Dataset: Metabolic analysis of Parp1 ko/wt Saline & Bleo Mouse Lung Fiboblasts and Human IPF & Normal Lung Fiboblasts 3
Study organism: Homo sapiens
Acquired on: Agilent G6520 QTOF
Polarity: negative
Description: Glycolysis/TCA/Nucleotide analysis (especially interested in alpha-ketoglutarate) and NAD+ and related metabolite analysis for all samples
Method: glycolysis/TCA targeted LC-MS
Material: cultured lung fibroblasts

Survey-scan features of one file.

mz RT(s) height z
857.974 1039 1.3e3 -
143.105 1039 9.8e2 -
640.950 1039 7.3e2 -
660.962 1040 1.9e3 -
669.104 1040 1.7e3 -
664.115 1040 1.1e3 -
678.932 1040 9.2e2 -
457.957 1040 8.2e2 -
691.092 1040 7.7e2 -
122.027 1040 7.0e2 -
463.034 1041 1.8e3 1
676.936 1041 1.5e3 -
772.138 1041 1.2e3 -
972.046 1041 1.2e3 -
337.052 1041 1.1e3 -
991.092 1041 9.0e2 -
934.082 1041 7.3e2 -
950.062 1042 1.2e3 -
988.023 1042 9.2e2 -
1013.079 1042 7.0e2 1
516.051 1043 1.8e3 -
196.060 1043 1.2e3 -
171.101 1043 1.2e3 -
447.060 1043 1.0e3 -
171.135 1043 9.2e2 -
385.006 1043 7.7e2 -
368.036 1044 2.8e3 1
424.031 1044 2.7e3 -
715.097 1044 2.2e3 1
210.999 1044 2.1e3 -
694.116 1044 2.0e3 -
261.056 1044 1.3e3 -
493.918 1044 1.0e3 -
495.914 1044 9.3e2 -
501.999 1044 7.9e2 -
428.058 1045 2.3e3 -
285.100 1045 1.3e3 -
457.943 1045 1.0e3 -
210.924 1045 1.0e3 -
789.029 1045 9.6e2 -
441.975 1045 9.5e2 -
477.946 1045 9.3e2 -
165.019 1046 3.0e3 1
313.045 1046 1.7e3 -
297.070 1046 1.2e3 -
692.069 1046 1.2e3 -
647.064 1046 9.5e2 -
554.005 1046 9.0e2 -
622.149 1046 9.0e2 -
804.998 1046 8.8e2 -
360.982 1047 2.8e3 1
708.044 1047 2.3e3 1
134.045 1047 2.1e3 -
280.021 1047 9.1e2 -
434.916 1047 7.1e2 -
380.988 1048 1.7e3 -
249.035 1048 1.5e3 -
132.939 1048 1.2e3 -
382.986 1048 1.1e3 -
270.935 1048 8.4e2 -
493.026 1048 7.2e2 -
396.960 1049 2.5e3 -
398.956 1049 1.3e3 -
418.940 1049 9.2e2 -
539.946 1049 7.3e2 -
466.012 1050 2.2e3 1
345.011 1050 1.9e3 -
401.003 1050 1.5e3 -
176.045 1050 1.0e3 -
442.985 1051 1.5e3 -
308.076 1051 7.1e2 -
458.959 1052 2.1e3 -
208.934 1052 1.5e3 -
1005.970 1052 9.7e2 -
601.950 1052 7.8e2 -
226.994 1052 7.2e2 -
617.917 1052 7.1e2 -
173.005 1053 2.7e3 -
755.982 1053 1.0e3 -
556.934 1053 9.2e2 -
394.953 1053 7.3e2 -
156.931 1054 1.8e3 -
116.969 1054 1.3e3 -
579.964 1054 1.2e3 -
145.013 1055 7.3e2 -
176.042 1056 9.4e2 -
112.936 1056 8.6e2 -
344.028 1056 7.3e2 -
191.019 1057 1.2e3 -
261.048 1057 7.7e2 -
176.978 1058 1.8e3 -
172.898 1058 1.1e3 -
115.075 1058 1.1e3 -
230.911 1058 9.4e2 -
256.895 1058 7.4e2 -
196.927 1059 1.2e3 -
136.927 1059 1.0e3 -
132.029 1059 7.8e2 -
346.799 1059 7.7e2 -
324.943 1059 7.2e2 -
253.217 1060 6.9e2 -
194.902 1061 1.5e3 -
354.854 1062 8.4e2 -
178.972 1063 2.3e3 -
476.073 1063 1.3e3 -
214.935 1063 1.2e3 -
624.726 1063 8.5e2 -
581.954 1063 7.2e2 -
306.832 1064 9.0e2 -
626.699 1065 9.3e2 -
570.794 1065 8.9e2 -
212.904 1065 8.1e2 -
356.846 1065 7.8e2 -
608.743 1065 7.4e2 -
428.853 1066 2.3e3 -
312.882 1066 1.7e3 -
135.030 1066 1.5e3 -
178.884 1066 1.5e3 -
354.857 1066 1.2e3 -
227.201 1066 9.8e2 -
294.886 1066 8.5e2 -
410.814 1066 7.7e2 -
510.764 1066 7.2e2 -
450.835 1067 3.0e3 -
175.946 1067 1.9e3 -
426.790 1067 1.6e3 -
372.837 1067 1.6e3 -
336.883 1067 1.3e3 -
434.859 1067 8.3e2 -
252.922 1068 2.3e3 -
492.784 1068 9.2e2 -
78.959 1069 3.0e3 -
350.833 1069 1.4e3 -
336.887 1069 1.3e3 -
374.841 1069 1.0e3 -
608.750 1069 9.7e2 -
173.959 1069 8.0e2 -
334.866 1070 1.6e3 -
959.978 1070 1.4e3 -
452.809 1070 1.2e3 -
356.856 1070 1.1e3 -
136.914 1070 1.0e3 -
640.696 1070 7.4e2 -
156.930 1071 2.3e3 -
472.815 1071 1.5e3 -
356.997 1071 1.0e3 -
357.087 1071 8.0e2 -
172.899 1072 1.7e3 -
350.829 1072 1.5e3 -
624.721 1072 1.3e3 -
684.734 1072 1.0e3 -
266.966 1072 9.3e2 -
706.726 1072 8.9e2 -
468.806 1072 8.3e2 -
158.925 1072 8.1e2 -
236.902 1073 2.9e3 -
254.914 1073 2.5e3 -
588.747 1073 1.0e3 -
291.077 1073 9.4e2 -
700.716 1073 9.2e2 -
326.986 1073 8.9e2 -
171.136 1073 8.4e2 -
626.707 1073 7.3e2 -
488.791 1074 2.5e3 -
602.741 1074 1.6e3 -
338.988 1074 1.2e3 -
284.266 1074 1.1e3 -
722.701 1074 8.8e2 -
608.744 1074 8.4e2 -
546.735 1074 7.2e2 -
428.847 1075 2.6e3 -
586.767 1075 1.8e3 -
291.029 1075 1.6e3 -
548.810 1075 1.3e3 -
564.785 1076 1.9e3 -
370.834 1076 1.3e3 -
508.760 1076 1.2e3 -
588.738 1076 9.3e2 -
530.748 1077 8.1e2 -
504.765 1078 2.1e3 -
455.082 1078 7.7e2 -
310.875 1078 7.3e2 -
196.929 1079 1.2e3 -
292.867 1079 1.1e3 -
261.065 1079 9.0e2 -
288.824 1079 8.2e2 -
278.032 1079 7.5e2 -
272.870 1080 2.0e3 -
306.836 1080 1.2e3 -
442.765 1080 1.1e3 -
408.800 1080 6.9e2 -
386.034 1081 8.3e2 -
129.090 1081 7.5e2 -
236.023 1082 2.1e3 -
444.761 1082 7.6e2 -
304.063 1083 1.8e3 -
286.835 1083 7.3e2 -
991.285 1084 2.8e3 1
435.118 1084 2.6e3 -
261.062 1084 8.9e2 -
657.303 1084 8.1e2 2
270.867 1084 7.6e2 -
992.086 1085 1.9e3 -
825.905 1085 1.8e3 2
176.980 1085 1.3e3 -
119.136 1085 1.3e3 -
842.412 1085 1.1e3 -
604.068 1086 2.3e3 1
991.086 1086 1.3e3 -
883.007 1086 1.1e3 -
325.017 1086 9.6e2 -
588.073 1087 3.0e3 1
826.568 1087 1.2e3 -
136.932 1087 1.2e3 -
999.470 1087 1.2e3 -
825.740 1087 9.5e2 3
826.235 1088 2.1e3 -
135.894 1088 1.6e3 -
999.068 1088 1.4e3 -
991.887 1089 2.7e3 -
999.277 1089 1.3e3 -
998.869 1089 1.2e3 -
747.073 1090 2.5e3 1
769.055 1090 2.1e3 1
601.321 1090 1.4e3 1
338.048 1090 1.3e3 -
832.566 1090 1.1e3 -
755.984 1090 9.2e2 -
177.035 1090 7.0e2 -
306.569 1090 6.9e2 -
822.986 1091 1.6e3 1
208.935 1091 1.5e3 -
587.305 1091 1.3e3 1
171.101 1091 9.9e2 -
116.928 1091 9.3e2 -
828.994 1091 8.1e2 -
809.008 1091 7.9e2 -
693.062 1092 1.3e3 -
844.968 1092 1.2e3 -
766.996 1092 8.4e2 -
832.243 1092 8.3e2 -
274.054 1092 7.2e2 -
707.776 1092 6.9e2 -
307.076 1093 1.7e3 -
306.563 1093 1.1e3 -
615.139 1093 1.1e3 -
324.044 1094 1.7e3 2
655.106 1094 1.5e3 1
316.062 1094 9.8e2 -
128.034 1095 1.8e3 -
173.956 1095 1.1e3 -
800.939 1095 8.4e2 -
344.029 1096 1.1e3 -
860.933 1096 1.0e3 -
782.971 1097 1.2e3 1
176.045 1097 7.9e2 -
325.033 1097 7.9e2 -
261.057 1098 1.4e3 -
281.248 1098 1.0e3 -
210.923 1099 1.3e3 -
798.945 1099 1.0e3 -
299.006 1099 7.8e2 -
1050.109 1099 7.8e2 -
192.902 1099 7.8e2 -
974.205 1099 7.4e2 -
130.088 1099 7.3e2 -
1012.156 1100 1.0e3 1
402.004 1101 9.9e2 -
274.050 1101 8.4e2 -
497.980 1102 1.6e3 1
420.006 1102 1.6e3 -
401.007 1102 1.3e3 -
511.905 1102 1.1e3 -
763.060 1103 1.8e3 1
119.136 1103 1.1e3 -
421.996 1103 1.0e3 -
384.031 1104 2.9e3 -
473.937 1104 1.9e3 -
459.958 1104 8.9e2 -
384.029 1105 2.7e3 -
509.917 1105 1.4e3 -
136.934 1105 1.3e3 -
457.964 1105 1.3e3 -
440.025 1105 9.4e2 -
482.005 1105 7.8e2 -
495.930 1105 7.4e2 -
230.914 1106 1.5e3 -
475.935 1106 1.1e3 -
284.846 1106 8.1e2 -
142.021 1106 7.2e2 -
1007.995 1106 7.0e2 -
513.296 1107 7.3e2 -
470.255 1109 9.7e2 1
193.055 1109 9.5e2 -
248.877 1109 7.8e2 -
208.933 1110 1.6e3 -
192.900 1111 1.0e3 -
248.048 1111 8.6e2 -
227.200 1111 7.7e2 -
114.926 1111 7.1e2 -
270.932 1112 1.4e3 -
129.090 1112 8.8e2 -
112.895 1112 7.4e2 -
210.921 1113 1.6e3 -
226.995 1113 7.9e2 -
208.933 1114 1.7e3 -
170.905 1114 1.3e3 -
274.049 1114 8.7e2 -
248.881 1114 8.5e2 -
249.035 1115 2.8e3 -
92.928 1115 1.0e3 -
344.030 1115 1.0e3 -
274.054 1115 8.9e2 -
285.100 1116 1.3e3 -
110.898 1116 7.8e2 -
194.943 1117 1.1e3 -
325.017 1118 9.3e2 -
176.983 1120 1.7e3 -
459.929 1121 8.9e2 -
370.021 1122 9.2e2 -
210.998 1123 1.3e3 -
487.284 1123 1.0e3 -
271.064 1123 9.0e2 -
344.060 1123 7.5e2 -
592.814 1123 7.2e2 -
267.072 1124 1.5e3 -
289.069 1124 1.0e3 -
143.106 1124 8.6e2 -
343.071 1125 2.8e3 -
520.916 1125 1.1e3 -
1119.044 1125 9.1e2 -
770.995 1126 2.9e3 1
404.996 1126 2.8e3 1
425.016 1126 2.1e3 1
717.066 1126 2.0e3 1
755.023 1126 1.3e3 -
518.882 1126 1.3e3 -
1081.084 1126 1.2e3 -
516.884 1126 1.1e3 -
480.907 1126 1.0e3 -
466.996 1126 9.3e2 -
281.248 1126 8.8e2 -
135.030 1127 2.3e3 -
532.858 1127 1.6e3 -
534.855 1127 1.5e3 -
828.956 1127 1.3e3 -
846.923 1127 1.0e3 1
755.996 1127 9.9e2 -
194.902 1127 7.9e2 -
790.997 1127 7.2e2 -
482.969 1128 2.7e3 -
445.011 1128 1.9e3 -
444.951 1128 1.7e3 -
390.959 1128 1.4e3 -
792.985 1128 1.4e3 -
556.894 1128 8.2e2 -
121.031 1128 7.6e2 -
696.088 1129 2.4e3 1
425.012 1129 1.8e3 1
844.927 1129 1.5e3 -
808.960 1129 1.4e3 -
390.963 1129 1.4e3 -
480.914 1129 7.9e2 -
496.891 1130 1.3e3 -
494.902 1130 9.6e2 -
171.101 1130 7.0e2 -
284.267 1131 1.1e3 -
487.281 1132 9.0e2 -
256.236 1133 1.6e3 -
248.883 1134 8.7e2 -
843.382 1135 2.5e3 2
275.019 1135 1.2e3 -
176.041 1135 9.6e2 -
248.044 1136 9.5e2 -
274.052 1137 9.7e2 -
487.287 1137 7.7e2 -
325.016 1138 7.9e2 -
188.903 1138 7.3e2 -
171.102 1139 1.1e3 -
284.843 1139 9.2e2 -
230.914 1140 1.4e3 -
248.879 1140 1.1e3 -
235.178 1140 8.1e2 -
286.835 1140 7.3e2 -
112.896 1141 9.3e2 -
270.871 1141 7.6e2 -
806.233 1142 7.1e2 -
293.980 1143 9.8e2 -
206.868 1143 8.7e2 -
755.981 1143 8.1e2 -
306.853 1143 7.9e2 -
322.814 1143 7.0e2 -
983.993 1144 1.0e3 -
742.064 1144 8.0e2 -
155.948 1144 6.9e2 -
309.954 1145 2.1e3 -
210.918 1145 2.0e3 -
133.009 1145 8.2e2 -
662.154 1146 1.8e3 1
330.571 1146 1.2e3 3
